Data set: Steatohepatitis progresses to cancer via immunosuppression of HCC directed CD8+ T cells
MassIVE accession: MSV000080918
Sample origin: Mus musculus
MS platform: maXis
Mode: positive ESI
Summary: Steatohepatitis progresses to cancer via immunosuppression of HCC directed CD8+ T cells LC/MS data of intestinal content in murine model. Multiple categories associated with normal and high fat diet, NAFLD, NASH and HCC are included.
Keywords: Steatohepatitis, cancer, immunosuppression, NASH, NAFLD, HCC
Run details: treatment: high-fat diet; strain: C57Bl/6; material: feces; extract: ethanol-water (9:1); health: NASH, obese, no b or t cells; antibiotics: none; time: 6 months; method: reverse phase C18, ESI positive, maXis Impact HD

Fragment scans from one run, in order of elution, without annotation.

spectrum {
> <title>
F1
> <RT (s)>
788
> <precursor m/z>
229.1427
m/z          intensidade
=========================
118.9854     4
119.9788     3
153.0906     6
160.0375     6
160.0882     4
160.9493     4
184.8889     4
186.9788     4
198.0777     6
213.1130     4
229.1418     100
}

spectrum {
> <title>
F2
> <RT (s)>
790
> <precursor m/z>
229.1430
m/z          intensidade
=========================
137.9866     5
149.0726     2
184.8927     3
186.9694     3
189.1217     16
191.8380     4
204.9940     3
229.1443     100
}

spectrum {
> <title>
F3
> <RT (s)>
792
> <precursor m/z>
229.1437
m/z          intensidade
=========================
118.9666     10
118.9838     9
145.9564     8
146.0812     5
147.0816     6
148.0908     8
159.0923     6
160.0906     7
160.9670     10
162.9947     8
163.9665     8
172.0838     7
181.9741     6
184.8928     13
185.1215     6
190.1223     6
202.9038     9
211.1315     14
229.1421     100
}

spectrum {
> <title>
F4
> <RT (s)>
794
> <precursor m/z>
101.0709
m/z          intensidade
=========================
83.0602      4
101.0709     100
}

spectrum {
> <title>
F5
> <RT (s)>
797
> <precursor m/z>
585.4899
m/z          intensidade
=========================
153.1294     6
165.1645     7
217.0778     5
219.2167     6
264.2724     34
265.2730     10
276.2022     7
279.1132     6
315.2240     6
318.2392     6
376.0326     10
387.2866     7
525.4191     7
567.4659     8
568.5088     34
569.5322     6
582.3737     11
582.4550     8
583.3774     6
583.4486     12
583.4838     17
585.4963     100
}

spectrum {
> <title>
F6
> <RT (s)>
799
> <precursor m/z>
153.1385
m/z          intensidade
=========================
97.0701      7
113.0212     9
153.1404     100
}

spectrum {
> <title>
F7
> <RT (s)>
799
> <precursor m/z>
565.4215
m/z          intensidade
=========================
173.0959     24
191.1018     6
252.2724     5
258.1600     21
259.1641     8
264.2711     73
265.2793     13
273.1873     6
281.2957     5
282.2821     25
283.2797     7
309.3161     5
310.3115     19
311.3138     5
329.2539     6
330.2536     19
405.3703     9
526.5009     10
544.5069     46
545.5081     27
562.4448     9
565.4197     100
}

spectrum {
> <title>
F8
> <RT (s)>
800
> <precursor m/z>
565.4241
m/z          intensidade
=========================
173.0954     11
191.1017     9
252.2740     8
258.1600     25
264.2698     77
265.2754     25
266.2735     8
282.2816     64
283.2853     15
300.3120     8
310.3128     17
311.3193     15
327.3347     7
330.2538     19
526.4991     15
527.5005     11
544.5167     52
545.5131     40
546.5175     18
562.3343     7
562.4378     9
565.4230     100
}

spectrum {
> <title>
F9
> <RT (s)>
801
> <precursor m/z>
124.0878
m/z          intensidade
=========================
83.0575      3
124.0879     100
}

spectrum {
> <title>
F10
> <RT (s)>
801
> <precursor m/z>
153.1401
m/z          intensidade
=========================
98.0631      5
111.0545     6
124.0864     8
134.0604     7
137.9677     8
153.1408     100
}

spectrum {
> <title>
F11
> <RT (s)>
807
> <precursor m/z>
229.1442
m/z          intensidade
=========================
119.9762     12
148.0883     5
158.9661     6
161.0295     8
181.9767     6
184.8866     7
186.9877     7
187.0992     14
189.1126     10
198.1129     5
204.9956     7
229.1444     100
}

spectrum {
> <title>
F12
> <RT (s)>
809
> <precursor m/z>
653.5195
m/z          intensidade
=========================
164.9189     7
171.0397     6
181.1110     6
225.0446     7
264.2750     15
282.2853     7
316.1955     6
329.1752     7
344.2410     7
348.2040     7
418.3390     6
510.3814     7
523.4751     10
584.5056     7
587.4583     6
649.4769     6
650.5334     10
651.4351     10
651.5012     72
651.7085     9
651.9923     7
653.5144     100
}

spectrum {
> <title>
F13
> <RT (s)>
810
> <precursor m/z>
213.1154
m/z          intensidade
=========================
130.0823     10
213.1164     100
}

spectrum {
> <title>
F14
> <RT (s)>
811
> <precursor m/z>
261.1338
m/z          intensidade
=========================
90.9790      7
118.0641     13
176.0568     14
189.0910     9
191.8998     5
201.0062     10
202.1342     13
216.1277     14
231.9090     9
233.9197     6
238.8895     6
256.0148     12
258.9007     7
261.1318     100
}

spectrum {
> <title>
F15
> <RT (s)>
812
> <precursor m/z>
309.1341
m/z          intensidade
=========================
110.1080     15
117.0535     14
175.0426     12
226.8662     8
242.0757     9
242.8555     5
257.9874     10
258.9767     6
268.3222     14
287.1910     7
292.1230     14
307.2654     8
309.1346     100
}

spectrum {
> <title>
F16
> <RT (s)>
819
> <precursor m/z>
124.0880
m/z          intensidade
=========================
83.0607      1
124.0883     100
}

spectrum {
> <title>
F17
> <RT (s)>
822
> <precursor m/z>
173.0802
m/z          intensidade
=========================
87.0445      7
131.0604     7
147.0845     10
173.0811     100
}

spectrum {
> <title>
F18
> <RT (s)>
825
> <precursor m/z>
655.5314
m/z          intensidade
=========================
139.0739     3
164.9218     4
226.9565     3
275.0770     3
343.3135     4
345.2464     3
346.2541     12
347.2534     3
391.2087     4
450.1469     4
467.3101     5
584.4783     3
588.7337     3
589.4805     4
591.5653     4
596.3608     3
612.4761     5
636.6129     3
651.9358     4
652.5052     9
653.5142     37
655.5289     100
}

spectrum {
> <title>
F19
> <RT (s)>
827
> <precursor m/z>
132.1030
m/z          intensidade
=========================
86.0959      81
111.0229     7
132.1039     100
}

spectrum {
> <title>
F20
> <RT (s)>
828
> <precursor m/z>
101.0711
m/z          intensidade
=========================
100.0769     10
100.1135     6
101.0715     100
}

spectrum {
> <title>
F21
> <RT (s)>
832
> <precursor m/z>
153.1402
m/z          intensidade
=========================
128.9295     7
135.0833     5
153.1416     100
}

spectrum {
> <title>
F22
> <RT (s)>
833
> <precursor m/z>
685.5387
m/z          intensidade
=========================
131.0149     6
136.0520     4
165.1247     3
194.9751     6
219.0988     4
226.1015     3
253.1287     8
259.2071     3
296.2993     3
324.2048     3
362.1961     3
445.3631     4
565.5243     5
612.9204     4
631.4584     8
672.5768     3
683.1788     5
683.4344     5
683.5029     9
683.5361     13
683.7386     5
685.5392     100
}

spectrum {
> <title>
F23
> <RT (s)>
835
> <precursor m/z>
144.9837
m/z          intensidade
=========================
118.0662     6
119.9762     7
121.9660     100
122.9533     5
123.9645     11
131.9607     21
144.9810     84
}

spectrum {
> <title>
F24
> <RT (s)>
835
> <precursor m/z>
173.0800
m/z          intensidade
=========================
128.1089     6
129.0548     5
130.0673     14
155.1092     7
173.0818     100
}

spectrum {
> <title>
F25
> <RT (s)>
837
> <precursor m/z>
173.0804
m/z          intensidade
=========================
81.0337      9
115.0392     6
130.0618     8
138.1100     7
173.0791     100
}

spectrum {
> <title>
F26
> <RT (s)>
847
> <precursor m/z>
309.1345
m/z          intensidade
=========================
82.9494      7
90.9817      10
172.9819     11
175.0354     8
201.9530     6
226.9506     10
261.2193     7
267.0699     12
270.0080     4
307.2876     7
309.1334     100
}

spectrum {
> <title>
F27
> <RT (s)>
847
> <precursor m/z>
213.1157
m/z          intensidade
=========================
101.0684     8
105.0717     12
146.0847     11
170.0452     8
210.2417     9
213.1145     100
}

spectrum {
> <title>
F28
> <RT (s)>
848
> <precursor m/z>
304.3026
m/z          intensidade
=========================
91.0536      31
162.0360     26
212.2334     100
246.1296     31
247.0876     26
302.1638     27
}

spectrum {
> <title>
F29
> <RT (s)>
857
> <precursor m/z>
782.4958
m/z          intensidade
=========================
212.2440     2
277.1034     2
313.2747     3
371.1803     2
422.2568     2
512.6807     3
542.2582     3
543.8292     3
557.6576     2
566.3586     3
726.5753     3
728.9922     3
729.4056     2
743.9924     2
773.4384     3
778.9635     3
779.5226     8
779.5919     3
780.4929     3
780.5508     5
780.6667     4
782.4982     100
}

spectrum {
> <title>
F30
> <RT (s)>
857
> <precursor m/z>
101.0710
m/z          intensidade
=========================
100.0756     14
100.1141     4
100.5098     4
101.0704     100
}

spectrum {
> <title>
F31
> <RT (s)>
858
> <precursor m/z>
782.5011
m/z          intensidade
=========================
118.0891     2
146.9793     2
176.9852     2
184.0750     3
226.9571     2
267.9083     2
334.7831     2
385.9024     2
401.9243     2
464.8059     3
467.3439     2
542.2028     2
611.5014     7
764.2670     2
778.8776     2
779.1938     4
779.3032     2
779.5098     3
779.5705     6
780.4725     3
780.5225     3
782.4991     100
}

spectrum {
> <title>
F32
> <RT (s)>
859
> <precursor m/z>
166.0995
m/z          intensidade
=========================
83.0585      11
107.0656     10
120.0822     7
124.0850     44
125.0790     14
148.0893     17
166.1009     100
}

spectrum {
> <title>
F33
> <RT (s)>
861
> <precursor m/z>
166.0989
m/z          intensidade
=========================
107.0598     10
119.9534     9
120.0797     13
124.0855     17
124.1544     12
125.0718     15
126.0736     9
137.1092     6
139.0348     15
149.0771     12
166.0997     100
}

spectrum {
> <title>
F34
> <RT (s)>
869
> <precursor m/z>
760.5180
m/z          intensidade
=========================
103.1362     5
148.0058     100
150.0000     11
184.0782     14
305.2762     6
321.3199     5
395.2591     10
484.2514     9
502.2577     35
503.2570     5
520.2683     19
521.2748     7
609.4042     4
633.4938     8
634.4792     5
693.5701     9
742.5101     5
743.5099     6
750.7447     6
757.6031     5
758.7849     8
760.5137     52
}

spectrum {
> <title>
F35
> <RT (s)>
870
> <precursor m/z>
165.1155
m/z          intensidade
=========================
83.0614      11
110.0841     9
118.9679     9
120.0785     14
124.0885     67
125.0893     17
125.9305     7
148.0915     23
149.0910     13
165.1171     100
}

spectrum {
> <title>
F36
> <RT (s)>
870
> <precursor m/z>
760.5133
m/z          intensidade
=========================
101.0714     7
130.9812     5
148.0051     100
335.4078     5
347.8571     6
394.2664     5
395.2574     5
484.2572     10
502.2586     43
503.2614     9
520.2847     20
521.2722     19
522.2586     6
540.1060     5
571.0486     5
634.4999     5
635.5083     5
743.5038     5
756.4850     8
757.5045     9
758.4522     5
760.5129     97
}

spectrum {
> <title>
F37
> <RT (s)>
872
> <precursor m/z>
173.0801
m/z          intensidade
=========================
87.0427      10
130.0617     11
131.0871     11
173.0794     100
}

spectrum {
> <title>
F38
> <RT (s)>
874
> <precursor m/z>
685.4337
m/z          intensidade
=========================
97.0630      2
141.0898     1
142.9372     2
175.1364     2
226.9634     2
270.9156     1
342.7878     2
351.2319     2
352.8026     1
373.2791     1
411.9225     3
447.2887     1
465.2606     2
496.2562     1
503.2259     1
548.8275     1
682.5353     2
683.4138     1
683.4743     1
683.5497     3
683.6285     3
685.4348     100
}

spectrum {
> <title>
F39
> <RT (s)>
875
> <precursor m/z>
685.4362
m/z          intensidade
=========================
195.8032     2
226.9570     2
258.1636     1
264.1733     1
310.9371     1
327.2270     1
376.2783     1
377.2614     1
608.9343     1
614.9377     1
624.9429     1
670.5722     1
670.7790     1
681.9282     1
681.9557     1
682.5635     1
683.5663     3
683.6410     1
683.6736     1
683.9141     1
685.4373     100
}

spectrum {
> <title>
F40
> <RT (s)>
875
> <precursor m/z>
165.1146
m/z          intensidade
=========================
83.0600      6
107.0593     7
124.0907     36
125.0850     8
136.0977     5
147.0728     8
147.0945     12
148.0897     19
149.0833     7
150.0948     8
165.1160     100
}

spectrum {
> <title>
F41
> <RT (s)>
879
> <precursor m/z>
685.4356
m/z          intensidade
=========================
131.0939     8
136.9085     5
226.9485     7
251.0662     9
252.0560     5
320.8693     6
322.9914     4
339.8383     4
343.0474     5
345.2343     6
346.0651     4
375.1301     4
404.9700     5
420.8929     5
472.9113     4
521.7982     5
550.8148     6
626.1038     5
640.4225     9
664.4766     7
665.4579     5
685.4352     100
}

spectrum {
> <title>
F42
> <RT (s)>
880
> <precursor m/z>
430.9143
m/z          intensidade
=========================
90.9787      16
135.1199     9
158.9642     11
184.8869     8
186.0691     6
197.0864     6
226.9511     100
237.9897     7
240.0923     5
252.8745     7
258.1141     8
260.1058     6
294.9247     5
298.9838     5
320.8730     12
355.1776     5
367.2221     10
378.6792     11
388.8544     5
389.1305     5
417.3049     5
428.4297     6
}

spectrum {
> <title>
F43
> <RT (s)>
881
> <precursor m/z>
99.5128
m/z          intensidade
=========================
83.9981      9
88.0032      36
97.0104      100
98.0072      16
}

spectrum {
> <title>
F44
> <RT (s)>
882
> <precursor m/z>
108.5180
m/z          intensidade
=========================
77.9997      53
87.0041      100
89.0062      21
89.9454      15
95.0119      20
96.0099      93
97.0112      55
98.0124      43
105.0138     64
106.0148     36
}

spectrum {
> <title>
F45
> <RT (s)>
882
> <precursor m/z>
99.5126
m/z          intensidade
=========================
74.9371      9
77.9961      8
79.9954      7
87.0039      55
88.0039      39
89.0002      7
90.0070      7
92.9477      5
96.0104      28
97.0101      100
98.0075      45
}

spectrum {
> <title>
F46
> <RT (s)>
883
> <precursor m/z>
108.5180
m/z          intensidade
=========================
76.9991      5
77.9996      10
86.0070      8
87.0036      90
88.0031      9
95.0083      4
96.0090      100
96.1340      5
98.0164      25
99.0122      4
104.0381     5
105.0159     12
106.0147     4
106.0346     4
}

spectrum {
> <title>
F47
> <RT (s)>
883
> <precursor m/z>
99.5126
m/z          intensidade
=========================
79.0159      5
87.0042      100
88.0033      24
88.0195      5
89.0011      13
90.0003      4
96.0093      83
97.0101      99
98.0083      15
}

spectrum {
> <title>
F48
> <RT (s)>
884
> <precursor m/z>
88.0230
m/z          intensidade
=========================
77.9978      100
86.0055      60
}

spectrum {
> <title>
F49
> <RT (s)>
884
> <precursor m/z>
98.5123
m/z          intensidade
=========================
86.0039      12
87.0042      100
87.9880      8
88.0042      46
89.0028      6
90.9472      25
93.0021      6
95.0124      27
96.0089      48
97.0085      48
}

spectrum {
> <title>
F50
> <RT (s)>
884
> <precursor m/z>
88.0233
m/z          intensidade
=========================
77.9960      100
85.9461      78
86.0076      92
86.1150      64
}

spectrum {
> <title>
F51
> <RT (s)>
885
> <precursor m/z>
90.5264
m/z          intensidade
=========================
77.9988      13
79.0183      8
82.9962      5
87.0033      100
88.0023      12
88.0229      34
}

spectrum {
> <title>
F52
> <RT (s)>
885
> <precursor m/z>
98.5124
m/z          intensidade
=========================
79.0006      8
82.0218      14
82.9983      19
86.0214      11
87.0046      56
88.0055      26
90.9486      14
96.0093      100
96.9817      11
}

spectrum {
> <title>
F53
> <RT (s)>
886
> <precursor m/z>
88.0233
m/z          intensidade
=========================
82.9999      43
86.0070      100
86.0268      47
}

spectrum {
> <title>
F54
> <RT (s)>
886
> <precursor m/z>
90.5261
m/z          intensidade
=========================
87.0041      100
88.0062      13
88.0228      38
88.0719      6
}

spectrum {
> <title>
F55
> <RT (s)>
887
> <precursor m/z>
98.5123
m/z          intensidade
=========================
79.0167      11
82.9942      9
87.0056      91
88.0058      18
88.0224      14
90.9477      14
95.0052      9
96.0110      100
97.0075      35
}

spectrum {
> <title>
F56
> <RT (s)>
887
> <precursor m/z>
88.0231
m/z          intensidade
=========================
82.9952      88
84.0175      88
85.0038      100
88.0219      82
}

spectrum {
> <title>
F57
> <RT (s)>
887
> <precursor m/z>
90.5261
m/z          intensidade
=========================
86.0106      8
86.9807      5
87.0040      100
88.0083      6
88.0238      46
}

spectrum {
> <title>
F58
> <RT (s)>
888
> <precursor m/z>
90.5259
m/z          intensidade
=========================
77.9972      21
86.9593      5
87.0046      100
88.0063      17
88.0230      39
89.0013      5
}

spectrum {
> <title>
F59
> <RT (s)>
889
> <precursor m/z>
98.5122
m/z          intensidade
=========================
77.9987      19
86.0051      8
86.0257      5
87.0038      61
88.0218      7
90.9477      8
95.0116      8
95.9456      4
96.0092      100
97.0085      10
}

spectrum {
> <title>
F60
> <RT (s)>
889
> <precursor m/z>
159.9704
m/z          intensidade
=========================
76.9330      11
97.9697      17
98.9786      10
109.9579     11
113.9601     23
114.9764     22
115.9706     12
117.9466     16
117.9627     18
118.9487     17
120.0542     10
128.9484     48
133.0366     12
133.9895     27
135.9450     64
139.0314     11
139.0538     10
141.9584     24
147.9627     13
149.0112     15
150.9538     15
159.9719     100
}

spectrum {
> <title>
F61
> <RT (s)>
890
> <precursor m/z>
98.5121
m/z          intensidade
=========================
79.0006      5
84.9512      5
86.0084      5
87.0041      100
88.0247      4
90.9440      6
95.0121      22
96.0094      88
97.0098      7
}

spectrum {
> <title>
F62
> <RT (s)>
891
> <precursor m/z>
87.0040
m/z          intensidade
=========================
74.9724      36
75.0068      41
84.0173      100
}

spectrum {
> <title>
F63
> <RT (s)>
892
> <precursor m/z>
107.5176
m/z          intensidade
=========================
75.0100      6
82.9814      5
84.0023      11
84.0141      26
86.0061      23
89.9408      8
93.0202      100
95.0111      23
95.9824      6
96.0094      31
102.0243     8
104.0280     9
}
